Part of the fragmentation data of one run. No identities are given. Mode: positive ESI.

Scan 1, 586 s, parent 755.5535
158.9646 100
270.9836 35
278.2676 31
299.9473 31
425.2573 44
430.9098 56
713.5137 41
740.6509 32
751.9901 32
753.9612 32

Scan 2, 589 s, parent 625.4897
127.0416 67
158.9696 75
420.8784 90
428.4543 68
522.3007 79
527.2327 63
553.3395 73
595.3541 78
623.3693 100
623.4534 70

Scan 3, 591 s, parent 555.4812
148.9813 42
162.9077 36
226.9509 100
264.9283 42
368.2060 39
384.2063 43
430.9134 45
526.4115 55
552.2925 45
552.3558 78

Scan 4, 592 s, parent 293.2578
90.8725 14
142.1254 12
158.9633 41
160.0807 16
160.1334 100
226.9564 27
250.1389 13
256.8678 11
273.2415 12
291.1456 13

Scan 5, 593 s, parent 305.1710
122.0959 36
129.8376 44
207.9712 39
237.1412 36
250.9286 49
303.0624 28
303.1040 100
303.1375 36

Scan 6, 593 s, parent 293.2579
90.9804 13
158.0199 16
158.9644 32
160.1342 100
205.0432 11
207.0998 15
213.1219 10
226.9535 18
273.2155 15
291.1447 16

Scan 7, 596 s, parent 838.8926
226.9533 100
294.9345 20
362.9277 48
363.9289 24
430.9094 34
550.3881 16
702.8666 43
703.8636 16
770.8566 20
804.8397 17

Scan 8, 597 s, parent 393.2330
226.9476 74
252.9649 91
253.0092 88
256.9618 91
257.1213 74
288.1534 30
356.8946 100
360.8941 12
391.1028 74
391.1935 79

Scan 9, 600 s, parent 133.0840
77.0875 72
106.0642 35
117.0507 100
120.0443 72
120.0787 67
131.0612 77

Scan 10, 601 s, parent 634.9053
157.9871 51
158.9615 52
226.9500 86
362.9250 100
363.9327 55
430.9138 65
584.0551 63
623.1789 72
632.1339 52
633.2231 53

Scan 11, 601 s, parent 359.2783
90.9764 23
158.8461 53
291.9459 23
293.0110 45
317.1789 22
341.1847 33
357.1530 100

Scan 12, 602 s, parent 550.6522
166.9960 27
232.1366 30
296.3249 36
298.3474 100
299.3499 41
300.3633 28
361.1677 31
524.9547 34
548.3327 48
548.6030 30

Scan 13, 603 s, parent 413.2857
125.0978 82
242.1684 68
310.9593 74
343.1303 69
345.2180 66
363.2240 69
371.1617 100
372.1579 75
411.3411 100
411.4591 77

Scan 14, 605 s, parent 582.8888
226.9535 100
378.8960 48
446.8829 73
500.2640 52
517.2626 64
526.2457 47
541.3519 49
550.2447 58
564.0056 50
567.0624 54

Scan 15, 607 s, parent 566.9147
158.9638 34
226.9535 100
253.2720 22
266.2853 19
269.9944 19
294.9384 55
362.9265 81
363.9314 19
430.9161 56
498.8940 22

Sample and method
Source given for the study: Homo sapiens
Instrument: maXis
Dataset: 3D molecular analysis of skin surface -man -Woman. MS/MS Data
